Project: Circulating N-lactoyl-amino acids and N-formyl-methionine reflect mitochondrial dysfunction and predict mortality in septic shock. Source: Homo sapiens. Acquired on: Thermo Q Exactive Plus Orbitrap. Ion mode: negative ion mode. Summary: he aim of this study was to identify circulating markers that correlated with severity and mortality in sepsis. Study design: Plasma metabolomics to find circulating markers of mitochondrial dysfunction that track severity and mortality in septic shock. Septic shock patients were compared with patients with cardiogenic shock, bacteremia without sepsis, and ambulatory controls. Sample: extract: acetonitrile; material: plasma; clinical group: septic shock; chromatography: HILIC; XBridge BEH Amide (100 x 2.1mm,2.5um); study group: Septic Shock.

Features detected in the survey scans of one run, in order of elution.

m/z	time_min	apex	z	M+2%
512.987	6.16	2.0e5	-	-
741.955	6.16	1.8e5	-	-
720.950	6.16	1.7e5	-	-
927.469	6.16	1.5e5	-	-
897.948	6.16	1.4e5	-	-
754.973	6.16	1.3e5	-	-
272.012	6.16	1.3e5	-	-
125.993	6.16	1.1e5	-	-
879.045	6.18	1.1e6	1	-
387.047	6.18	9.1e5	-	-
140.963	6.18	8.9e5	-	-
697.997	6.18	8.8e5	-	-
141.000	6.18	7.9e5	-	-
668.977	6.18	7.9e5	-	-
750.980	6.18	7.9e5	-	-
627.976	6.18	7.3e5	2	-
223.029	6.18	7.1e5	-	-
762.961	6.18	6.9e5	1	-
832.984	6.18	4.3e5	2	-
791.981	6.18	4.1e5	-	-
768.020	6.18	3.4e5	-	-
920.046	6.18	3.1e5	-	-
850.024	6.18	2.8e5	-	-
809.022	6.18	2.8e5	-	-
698.499	6.18	2.3e5	-	-
897.509	6.18	2.2e5	-	-
868.926	6.18	1.8e5	-	-
222.911	6.18	1.7e5	-	-
223.058	6.18	1.5e5	-	-
141.035	6.20	1.4e6	-	-
142.996	6.20	1.1e6	-	-
614.986	6.20	8.0e5	-	-
586.974	6.20	6.3e5	-	-
97.027	6.20	3.0e5	-	-
108.007	6.20	2.0e5	-	-
884.955	6.20	2.0e5	-	-
786.922	6.20	1.1e5	-	-
401.130	6.22	1.4e6	-	-
450.980	6.22	7.9e5	-	-
221.067	6.22	5.3e5	-	-
483.133	6.22	4.0e5	-	-
504.972	6.22	2.8e5	-	-
950.927	6.22	2.7e5	-	-
258.047	6.22	1.7e5	-	-
107.045	6.24	9.9e5	-	-
104.036	6.24	8.3e5	-	-
286.974	6.24	8.1e5	-	-
368.976	6.24	7.7e5	-	-
434.948	6.24	2.9e5	-	-
74.025	6.24	2.9e5	-	-
91.030	6.24	2.1e5	-	-
176.044	6.24	1.8e5	-	-
344.958	6.24	1.3e5	-	-
111.020	6.24	1.0e5	-	-
351.998	6.24	8.4e4	-	-
204.971	6.26	1.1e6	-	-
100.986	6.26	9.5e5	-	-
164.978	6.26	3.2e5	-	-
270.942	6.26	3.0e5	-	-
352.945	6.26	2.7e5	-	-
516.952	6.26	2.0e5	-	-
262.955	6.26	1.7e5	-	-
196.983	6.26	1.5e5	-	-
163.031	6.26	1.5e5	-	-
188.939	6.26	1.3e5	-	-
392.938	6.26	1.1e5	-	-
176.984	6.26	1.1e5	-	-
122.968	6.26	7.7e4	-	-
119.035	6.28	7.5e5	-	-
73.030	6.28	5.9e5	-	-
327.069	6.28	1.6e5	-	-
165.040	6.30	1.3e6	1	-
168.078	6.30	1.1e6	-	-
359.120	6.30	1.0e6	-	-
101.061	6.30	1.0e6	-	-
174.088	6.30	9.5e5	1	-
155.066	6.30	8.6e5	1	-
87.009	6.30	7.8e5	-	-
261.059	6.30	6.5e5	-	-
117.019	6.30	5.2e5	-	-
347.003	6.30	4.4e5	-	-
325.125	6.30	3.6e5	-	-
155.046	6.30	3.3e5	-	-
367.105	6.30	3.2e5	-	-
125.024	6.30	3.2e5	-	-
348.141	6.30	2.4e5	-	-
225.062	6.30	2.3e5	-	-
127.051	6.30	2.2e5	-	-
348.999	6.30	2.1e5	-	-
334.126	6.30	2.1e5	-	-
155.059	6.30	2.0e5	-	-
113.036	6.30	1.9e5	-	-
99.009	6.30	1.9e5	-	-
343.062	6.30	1.9e5	-	-
93.046	6.30	1.7e5	-	-
177.040	6.30	1.7e5	-	-
116.072	6.30	1.5e5	-	-
72.993	6.30	1.5e5	-	-
284.099	6.30	1.3e5	-	-
105.019	6.30	1.2e5	-	-
